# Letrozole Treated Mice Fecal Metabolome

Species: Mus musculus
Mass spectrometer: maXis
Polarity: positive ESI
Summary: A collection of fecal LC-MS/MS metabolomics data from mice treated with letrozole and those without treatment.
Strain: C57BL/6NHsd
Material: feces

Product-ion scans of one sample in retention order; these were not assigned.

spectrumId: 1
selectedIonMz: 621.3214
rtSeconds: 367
ms2:
  230.039: 100
  231.042: 11
  307.224: 4
  337.099: 7
  365.131: 12
  413.266: 33
  414.268: 6
  621.321: 33

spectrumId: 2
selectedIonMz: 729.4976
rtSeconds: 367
ms2:
  107.079: 8
  131.066: 53
  162.046: 8
  185.092: 8
  208.059: 12
  233.178: 13
  303.135: 8
  337.103: 100
  337.233: 22
  338.105: 31
  355.238: 8
  355.269: 9
  415.231: 8
  419.241: 8
  448.280: 10
  481.260: 8
  496.324: 13
  636.278: 13

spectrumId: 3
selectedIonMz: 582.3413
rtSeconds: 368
ms2:
  146.057: 100
  147.061: 11
  162.050: 11
  174.053: 32
  175.058: 4
  192.062: 54
  193.066: 5
  208.059: 7
  267.152: 5
  337.103: 5
  355.260: 24
  356.268: 7
  373.267: 5

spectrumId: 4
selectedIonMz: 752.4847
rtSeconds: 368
ms2:
  120.086: 5
  209.068: 6
  337.097: 11
  365.133: 22
  366.143: 5
  415.150: 4
  437.193: 49
  438.193: 25
  439.187: 4
  491.727: 4
  500.719: 6
  518.270: 6
  529.741: 4
  607.539: 4
  679.458: 15
  680.460: 8
  708.555: 4
  752.483: 100

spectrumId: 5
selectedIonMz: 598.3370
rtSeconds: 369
ms2:
  146.055: 4
  162.052: 100
  163.054: 10
  190.047: 45
  208.058: 48
  355.261: 50
  356.262: 12

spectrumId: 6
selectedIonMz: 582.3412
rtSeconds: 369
ms2:
  128.043: 6
  146.057: 100
  147.059: 7
  162.051: 11
  174.050: 48
  192.061: 39
  193.066: 8
  208.056: 11
  337.105: 9
  337.245: 4
  355.259: 19
  357.281: 4

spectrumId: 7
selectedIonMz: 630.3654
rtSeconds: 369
ms2:
  227.151: 48
  228.158: 9
  241.184: 8
  261.137: 50
  262.138: 8
  285.155: 7
  291.196: 9
  337.104: 18
  350.194: 7
  351.197: 11
  374.167: 7
  374.221: 100
  375.223: 24
  402.218: 31
  403.219: 15
  487.308: 9
  515.305: 7
  587.027: 7

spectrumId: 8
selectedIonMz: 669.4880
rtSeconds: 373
ms2:
  181.111: 1
  239.117: 2
  253.151: 2
  263.967: 1
  275.204: 1
  278.178: 1
  279.235: 2
  309.203: 1
  337.102: 5
  337.235: 2
  338.101: 2
  353.078: 3
  355.235: 3
  355.276: 2
  357.275: 3
  638.055: 2
  667.469: 1
  669.489: 100

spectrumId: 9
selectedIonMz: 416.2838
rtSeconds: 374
ms2:
  107.078: 6
  119.079: 6
  120.078: 6
  147.038: 6
  159.108: 9
  185.126: 7
  191.109: 8
  195.137: 7
  216.018: 6
  221.056: 8
  253.196: 7
  338.036: 6
  353.261: 6
  357.270: 12
  361.243: 8
  399.182: 6
  414.321: 8
  416.282: 100

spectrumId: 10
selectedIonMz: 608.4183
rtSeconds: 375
ms2:
  339.266: 6
  357.277: 100
  358.279: 21
  412.271: 8
  412.769: 5
  421.277: 6
  449.253: 11
  467.263: 6
  599.411: 7
  608.416: 12

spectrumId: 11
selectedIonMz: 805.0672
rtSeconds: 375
ms2:
  357.277: 28
  358.281: 7
  375.287: 9
  410.325: 18
  411.327: 5
  415.280: 100
  416.283: 18
  433.290: 30
  434.294: 5
  608.417: 35
  608.921: 31
  609.421: 14
  609.924: 4
  785.590: 5

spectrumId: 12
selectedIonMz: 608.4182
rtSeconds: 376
ms2:
  357.277: 100
  358.280: 26
  403.265: 6
  412.272: 11
  431.249: 6
  449.255: 10
  599.410: 4
  599.911: 4
  608.418: 18

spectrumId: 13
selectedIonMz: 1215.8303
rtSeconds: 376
ms2:
  431.253: 12
  823.538: 100
  824.541: 53
  825.545: 13

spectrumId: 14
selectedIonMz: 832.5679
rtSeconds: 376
ms2:
  299.255: 65
  300.258: 10
  379.223: 7
  422.262: 25
  440.274: 100
  441.276: 21

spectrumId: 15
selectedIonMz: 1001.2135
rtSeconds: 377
ms2:
  357.276: 4
  608.417: 100
  608.919: 80
  609.422: 37
  609.927: 9
  610.427: 6
  610.924: 4
  804.562: 20
  805.064: 24
  805.570: 9
  806.061: 4

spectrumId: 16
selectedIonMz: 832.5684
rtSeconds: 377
ms2:
  299.254: 68
  300.257: 12
  357.274: 5
  379.221: 7
  422.262: 26
  423.265: 5
  440.274: 100
  441.278: 21

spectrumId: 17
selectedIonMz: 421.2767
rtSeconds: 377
ms2:
  123.114: 20
  149.092: 28
  149.127: 10
  158.113: 11
  180.984: 23
  189.123: 24
  189.159: 11
  195.138: 17
  198.995: 13
  215.177: 16
  263.193: 11
  299.180: 10
  357.275: 100
  358.279: 23
  379.241: 13
  385.405: 10
  411.191: 13
  413.233: 25

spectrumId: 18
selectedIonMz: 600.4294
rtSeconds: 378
ms2:
  149.059: 7
  175.148: 5
  211.093: 11
  337.106: 7
  338.259: 6
  339.261: 11
  355.260: 15
  357.276: 100
  358.282: 30
  359.281: 5
  365.137: 5
  373.281: 9
  376.287: 6
  414.256: 4
  431.258: 6
  431.338: 5
  433.283: 7
  449.274: 7

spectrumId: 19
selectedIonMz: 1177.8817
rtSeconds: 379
ms2:
  357.275: 100
  358.280: 27
  373.269: 7
  375.287: 44
  376.290: 12
  393.299: 5
  767.578: 10
  768.583: 6
  783.574: 13
  784.575: 8
  785.588: 89
  786.592: 43
  787.599: 13

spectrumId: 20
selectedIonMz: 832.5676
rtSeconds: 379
ms2:
  155.007: 28
  173.024: 13
  216.060: 8
  229.043: 24
  268.262: 6
  299.255: 66
  300.258: 12
  357.273: 16
  365.139: 6
  367.220: 8
  415.276: 6
  422.265: 29
  437.273: 8
  439.236: 7
  440.275: 100
  441.261: 33
  442.272: 14
  617.876: 7

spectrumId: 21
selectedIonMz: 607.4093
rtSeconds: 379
ms2:
  291.187: 7
  337.101: 18
  337.250: 8
  355.256: 8
  357.277: 70
  358.280: 18
  365.130: 6
  373.274: 7
  401.243: 11
  402.254: 8
  402.759: 6
  410.254: 100
  410.756: 67
  411.261: 33
  411.767: 11
  412.270: 11
  429.231: 11
  447.238: 10

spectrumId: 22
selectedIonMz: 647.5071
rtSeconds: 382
ms2:
  149.056: 23
  279.229: 20
  297.238: 7
  337.102: 100

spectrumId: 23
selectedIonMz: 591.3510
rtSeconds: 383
ms2:
  104.020: 7
  111.039: 8
  127.037: 8
  156.086: 9
  173.014: 8
  188.138: 22
  222.124: 72
  223.130: 8
  295.212: 8
  335.210: 100
  336.211: 17
  337.103: 33
  351.199: 8
  363.200: 24
  365.135: 12
  458.234: 7
  471.266: 8
  589.328: 8

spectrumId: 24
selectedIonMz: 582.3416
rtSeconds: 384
ms2:
  146.056: 100
  147.059: 8
  174.052: 62
  175.057: 9
  192.062: 61
  193.064: 7
  245.152: 4
  355.261: 68
  356.262: 22

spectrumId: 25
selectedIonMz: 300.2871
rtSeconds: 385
ms2:
  133.097: 20
  141.066: 14
  155.082: 31
  157.094: 13
  159.094: 10
  159.112: 20
  166.065: 9
  175.117: 9
  185.116: 11
  197.129: 32
  211.142: 34
  231.202: 10
  240.120: 11
  253.190: 100
  254.201: 9
  255.145: 12
  282.109: 10
  282.278: 28

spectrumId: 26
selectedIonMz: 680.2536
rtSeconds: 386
ms2:
  337.102: 44
  338.109: 9
  365.134: 100
  366.137: 21

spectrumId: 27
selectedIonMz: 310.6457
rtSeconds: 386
ms2:
  107.081: 27
  109.093: 16
  119.082: 22
  146.103: 16
  159.117: 20
  201.158: 14
  204.031: 19
  213.160: 21
  215.166: 17
  220.031: 19
  224.077: 16
  230.008: 24
  238.036: 35
  240.051: 22
  248.019: 41
  250.053: 67
  266.032: 100
  284.044: 20

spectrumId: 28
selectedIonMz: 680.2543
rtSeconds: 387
ms2:
  337.102: 50
  338.106: 11
  365.134: 100
  366.137: 24

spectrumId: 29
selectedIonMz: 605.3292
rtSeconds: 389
ms2:
  131.064: 11
  149.054: 16
  158.961: 9
  171.116: 13
  173.016: 9
  214.042: 100
  215.048: 13
  291.192: 10
  292.192: 10
  299.107: 10
  312.081: 10
  337.102: 30
  338.113: 10
  365.132: 14
  366.138: 18
  413.264: 42
  415.275: 11
  603.418: 10

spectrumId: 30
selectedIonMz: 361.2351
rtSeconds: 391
ms2:
  104.916: 5
  105.028: 100
  106.032: 16
  109.059: 6
  110.065: 6
  137.056: 65
  147.030: 4
  149.055: 6
  155.079: 4
  163.072: 63
  164.074: 5
  269.114: 5
  302.124: 5

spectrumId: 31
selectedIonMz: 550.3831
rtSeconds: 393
ms2:
  122.116: 10
  126.018: 8
  142.939: 17
  151.107: 10
  175.126: 8
  233.075: 15
  241.038: 9
  337.105: 100
  338.105: 27
  339.115: 14
  366.135: 9
  379.186: 11
  383.297: 9
  463.106: 9
  473.193: 9
  480.239: 13
  491.270: 11
  547.367: 12

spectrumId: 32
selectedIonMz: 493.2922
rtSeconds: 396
ms2:
  98.980: 10
  125.000: 6
  137.129: 6
  151.067: 7
  155.004: 8
  159.113: 8
  161.128: 7
  184.068: 100
  184.108: 7
  188.139: 21
  215.138: 8
  222.125: 30
  223.131: 10
  299.194: 6
  300.155: 7
  335.208: 16
  419.193: 6
  437.192: 7

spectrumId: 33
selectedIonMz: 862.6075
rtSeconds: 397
ms2:
  103.070: 14
  117.088: 31
  125.096: 9
  131.066: 100
  137.062: 10
  157.119: 11
  159.137: 8
  189.109: 18
  199.070: 9
  233.169: 11
  247.147: 10
  305.194: 16
  337.140: 10
  469.307: 8
  479.312: 8
  545.341: 11
  685.190: 8
  862.604: 42

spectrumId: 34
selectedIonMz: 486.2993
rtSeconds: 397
ms2:
  110.095: 14
  149.162: 8
  171.063: 12
  203.173: 12
  233.203: 8
  244.122: 10
  274.145: 10
  279.231: 10
  289.157: 8
  313.271: 100
  314.277: 51
  317.238: 8
  332.290: 23
  337.110: 8
  338.103: 8
  441.231: 32
  442.242: 22
  484.290: 9

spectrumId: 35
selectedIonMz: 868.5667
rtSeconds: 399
ms2:
  158.963: 17
  174.053: 21
  251.129: 20
  256.214: 23
  288.916: 28
  313.267: 22
  314.168: 17
  319.248: 18
  347.211: 20
  365.141: 17
  498.265: 20
  498.815: 16
  593.183: 17
  605.269: 17
  651.353: 16
  712.416: 17
  783.553: 17
  868.557: 100

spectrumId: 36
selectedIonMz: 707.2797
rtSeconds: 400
ms2:
  365.135: 100
  366.137: 22

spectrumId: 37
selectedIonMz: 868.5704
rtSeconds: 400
ms2:
  111.111: 12
  317.208: 11
  337.110: 22
  367.141: 12
  416.164: 10
  433.228: 10
  443.288: 14
  463.368: 11
  540.960: 10
  622.704: 10
  627.445: 11
  686.007: 10
  686.410: 10
  712.330: 12
  738.249: 11
  820.006: 13
  831.529: 14
  868.567: 100

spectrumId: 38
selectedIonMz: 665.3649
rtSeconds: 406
ms2:
  337.101: 40
  337.153: 4
  338.108: 8
  351.247: 100
  352.249: 14
  353.076: 4
  353.251: 5
  365.132: 5
  369.190: 17

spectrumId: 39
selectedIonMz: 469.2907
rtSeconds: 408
ms2:
  98.979: 72
  105.065: 9
  119.080: 8
  139.071: 9
  145.093: 8
  151.072: 8
  155.006: 100
  167.022: 8
  211.015: 11
  221.143: 8
  229.064: 8
  257.122: 8
  295.085: 9
  327.277: 9
  328.277: 10
  341.207: 8
  363.106: 9
  427.281: 10

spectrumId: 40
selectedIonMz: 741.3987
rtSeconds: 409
ms2:
  337.103: 100
  338.105: 18
  427.272: 14

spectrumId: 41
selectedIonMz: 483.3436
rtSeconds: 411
ms2:
  86.115: 6
  98.980: 9
  104.104: 28
  109.097: 6
  124.999: 6
  130.087: 6
  151.141: 7
  175.114: 6
  184.071: 30
  189.084: 6
  211.090: 7
  313.274: 16
  337.108: 10
  339.117: 6
  339.285: 13
  481.294: 6
  481.324: 8
  483.344: 100

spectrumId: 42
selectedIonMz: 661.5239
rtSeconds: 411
ms2:
  105.066: 13
  117.055: 12
  123.110: 11
  149.056: 12
  245.039: 11
  247.255: 14
  261.215: 19
  273.220: 11
  279.229: 100
  297.238: 23
  312.212: 11
  318.245: 18
  319.212: 13
  337.100: 56
  349.207: 11
  351.245: 30
  365.138: 28
  523.240: 13

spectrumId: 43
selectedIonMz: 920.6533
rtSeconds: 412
ms2:
  117.086: 21
  131.065: 100
  157.121: 22
  183.134: 16
  189.108: 16
  204.123: 14
  247.151: 42
  291.223: 17
  305.197: 15
  395.255: 15
  455.273: 15
  483.356: 15
  491.265: 19
  515.385: 14
  531.135: 16
  551.352: 16
  599.436: 14
  920.656: 25

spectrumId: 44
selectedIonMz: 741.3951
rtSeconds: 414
ms2:
  337.103: 100
  338.104: 17
  427.277: 13

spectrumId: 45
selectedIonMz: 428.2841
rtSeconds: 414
ms2:
  106.061: 9
  112.995: 7
  149.091: 10
  150.066: 8
  159.022: 7
  162.132: 6
  164.921: 9
  179.002: 9
  183.018: 7
  183.115: 14
  191.079: 6
  206.992: 8
  212.147: 8
  276.036: 6
  311.186: 11
  315.226: 7
  329.202: 16
  428.282: 100

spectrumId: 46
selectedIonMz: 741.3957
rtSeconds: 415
ms2:
  337.104: 100
  338.106: 11
  339.106: 6
  365.137: 5
  427.282: 14
  428.278: 4

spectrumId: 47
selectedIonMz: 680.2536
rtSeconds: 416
ms2:
  337.103: 50
  338.107: 11
  365.134: 100
  366.138: 24

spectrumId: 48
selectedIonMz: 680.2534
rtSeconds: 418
ms2:
  337.103: 50
  338.106: 9
  365.134: 100
  366.136: 23

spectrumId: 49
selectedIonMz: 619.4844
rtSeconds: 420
ms2:
  263.234: 5
  281.244: 6
  321.237: 100
  322.240: 18
  339.237: 10
  357.246: 40
  358.250: 14
  359.246: 6
  619.477: 10

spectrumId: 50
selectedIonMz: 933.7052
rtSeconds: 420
ms2:
  337.201: 17
  338.202: 4
  355.212: 46
  356.219: 10
  635.453: 100
  636.459: 36
  637.461: 10

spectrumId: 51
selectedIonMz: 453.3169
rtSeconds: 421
ms2:
  109.097: 10
  115.031: 33
  123.035: 8
  131.084: 13
  137.054: 26
  140.066: 11
  159.111: 7
  178.088: 10
  185.130: 11
  208.123: 8
  217.070: 9
  221.149: 9
  232.116: 9
  289.138: 11
  322.305: 10
  337.192: 8
  361.268: 15
  453.317: 100

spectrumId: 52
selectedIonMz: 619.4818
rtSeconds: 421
ms2:
  189.159: 7
  245.220: 11
  281.247: 18
  282.246: 6
  283.239: 11
  301.251: 12
  303.214: 7
  321.238: 100
  322.238: 42
  323.221: 6
  337.100: 11
  339.239: 13
  340.232: 6
  355.213: 8
  357.247: 82
  358.248: 23
  359.244: 7
  619.474: 16

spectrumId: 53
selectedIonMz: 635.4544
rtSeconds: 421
ms2:
  317.206: 10
  319.218: 4
  321.238: 13
  337.103: 100
  337.202: 34
  338.112: 23
  355.216: 43
  365.137: 10

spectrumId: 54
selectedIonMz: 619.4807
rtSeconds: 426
ms2:
  149.057: 6
  257.208: 5
  257.233: 6
  263.230: 10
  279.194: 6
  321.238: 100
  322.247: 18
  337.099: 12
  337.201: 6
  339.233: 34
  340.235: 12
  355.217: 8
  357.242: 14
  358.250: 9
  365.143: 11
  391.287: 5
  501.125: 6
  619.474: 10

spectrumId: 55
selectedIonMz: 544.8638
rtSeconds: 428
ms2:
  117.084: 15
  139.109: 8
  157.102: 8
  161.075: 10
  204.159: 8
  233.076: 25
  233.176: 9
  245.120: 8
  250.116: 8
  291.227: 8
  337.105: 100
  338.106: 29
  365.231: 10
  366.142: 8
  389.277: 9
  396.729: 9
  518.340: 9
  543.261: 8

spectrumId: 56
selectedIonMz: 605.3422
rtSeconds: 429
ms2:
  291.225: 13
  292.231: 6
  337.102: 100
  338.105: 20
  365.136: 4
  589.323: 4

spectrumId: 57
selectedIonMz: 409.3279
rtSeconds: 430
ms2:
  95.082: 9
  121.096: 10
  123.041: 100
  124.042: 22
  131.078: 8
  135.079: 9
  135.114: 14
  138.094: 8
  149.056: 43
  163.073: 42
  165.079: 11
  299.271: 8
  310.093: 9
  319.195: 8
  324.181: 13
  329.218: 8
  347.223: 8
  363.228: 9

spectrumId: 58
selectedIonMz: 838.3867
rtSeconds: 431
ms2:
  174.138: 3
  208.002: 3
  234.155: 3
  244.130: 5
  262.152: 3
  276.125: 4
  308.227: 2
  337.105: 4
  362.188: 4
  363.195: 3
  474.848: 2
  539.266: 9
  540.267: 5
  547.181: 3
  556.263: 3
  568.371: 3
  645.309: 3
  838.390: 100

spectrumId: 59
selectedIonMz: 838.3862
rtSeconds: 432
ms2:
  217.175: 7
  295.215: 9
  323.146: 8
  365.135: 7
  371.285: 10
  377.170: 12
  384.321: 7
  402.153: 9
  429.308: 20
  430.297: 21
  431.312: 7
  444.300: 8
  463.159: 7
  476.323: 9
  530.862: 9
  539.278: 12
  541.336: 7
  838.384: 100

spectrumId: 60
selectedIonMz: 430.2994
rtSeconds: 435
ms2:
  88.071: 38
  107.081: 29
  109.095: 34
  121.100: 27
  133.054: 22
  133.088: 24
  149.090: 22
  169.049: 25
  183.100: 22
  200.149: 25
  227.110: 32
  271.122: 25
  281.215: 28
  338.203: 23
  355.283: 28
  410.266: 33
  414.288: 25
  430.300: 100

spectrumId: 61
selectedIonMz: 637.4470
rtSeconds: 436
ms2:
  117.090: 7
  117.117: 8
  142.937: 15
  147.101: 11
  222.970: 6
  233.219: 6
  235.113: 10
  321.255: 9
  326.178: 7
  337.101: 100
  338.104: 20
  360.303: 9
  365.133: 16
  393.124: 7
  409.802: 8
  617.433: 7
  622.313: 7
  634.359: 7

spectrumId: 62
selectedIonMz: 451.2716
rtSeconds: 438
ms2:
  135.112: 5
  163.070: 5
  339.198: 5
  381.265: 28
  382.261: 11
  397.237: 34
  398.241: 7
  399.279: 11
  400.282: 5
  413.210: 6
  415.251: 46
  416.254: 11
  417.284: 16
  433.261: 64
  434.262: 24
  435.292: 67
  436.301: 23
  451.271: 100

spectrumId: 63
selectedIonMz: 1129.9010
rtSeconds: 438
ms2:
  341.281: 10
  359.293: 100
  360.296: 24
  753.600: 10

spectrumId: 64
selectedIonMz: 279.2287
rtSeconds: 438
ms2:
  93.029: 9
  97.018: 7
  121.031: 15
  122.027: 6
  129.062: 5
  133.098: 7
  149.020: 100
  150.022: 10
  151.036: 6
  172.068: 5
  187.111: 6
  190.953: 5
  203.091: 6
  241.103: 5
  242.133: 5
  250.167: 6
  251.134: 6

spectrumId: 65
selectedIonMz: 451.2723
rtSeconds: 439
ms2:
  109.095: 6
  111.110: 6
  197.011: 6
  381.263: 34
  382.262: 19
  397.242: 28
  398.245: 7
  399.273: 26
  399.316: 8
  400.263: 9
  413.222: 8
  415.250: 57
  416.260: 16
  433.262: 72
  434.259: 19
  435.293: 100
  436.303: 12
  451.273: 86

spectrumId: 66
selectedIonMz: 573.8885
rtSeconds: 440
ms2:
  117.087: 15
  157.117: 14
  175.134: 19
  201.062: 9
  210.147: 9
  233.174: 17
  291.211: 9
  305.179: 10
  311.186: 13
  313.198: 10
  331.229: 10
  337.097: 36
  338.110: 15
  359.291: 14
  365.134: 100
  366.135: 18
  397.243: 10
  448.349: 9

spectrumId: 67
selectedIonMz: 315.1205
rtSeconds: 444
ms2:
  95.079: 5
  105.028: 90
  106.032: 11
  121.098: 4
  149.055: 100
  150.059: 5
  183.109: 5

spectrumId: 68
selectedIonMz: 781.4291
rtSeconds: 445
ms2:
  337.102: 51
  338.106: 9
  467.311: 100
  468.316: 34
  469.315: 5

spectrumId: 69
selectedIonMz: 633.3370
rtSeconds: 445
ms2:
  319.222: 16
  321.166: 6
  337.102: 100
  338.106: 16
  339.110: 4
  365.140: 5
  598.381: 4

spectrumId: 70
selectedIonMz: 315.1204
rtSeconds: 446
ms2:
  95.083: 8
  97.096: 5
  105.029: 100
  106.032: 10
  117.044: 5
  121.100: 10
  147.113: 7
  149.055: 89
  150.061: 17
  151.057: 5

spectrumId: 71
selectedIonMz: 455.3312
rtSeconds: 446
ms2:
  115.032: 28
  133.100: 5
  159.116: 4
  161.128: 5
  225.108: 5
  302.880: 6
  311.159: 4
  337.299: 4
  345.220: 5
  363.290: 4
  364.282: 4
  367.220: 6
  399.291: 6
  417.280: 6
  418.916: 4
  435.294: 12
  436.296: 7
  455.333: 100

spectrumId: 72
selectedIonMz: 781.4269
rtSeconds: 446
ms2:
  337.102: 51
  338.106: 13
  467.313: 100
  468.315: 33

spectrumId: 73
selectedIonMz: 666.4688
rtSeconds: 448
ms2:
  99.081: 6
  117.086: 14
  175.130: 24
  292.221: 5
  324.290: 19
  325.289: 6
  337.099: 27
  338.101: 7
  339.284: 5
  346.226: 5
  346.270: 100
  347.273: 13
  353.074: 14
  354.077: 9
  365.134: 13
  366.145: 9
  507.287: 5
  664.446: 7

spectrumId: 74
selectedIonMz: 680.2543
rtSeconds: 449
ms2:
  337.103: 51
  338.107: 11
  365.133: 100
  366.138: 25
  367.140: 4
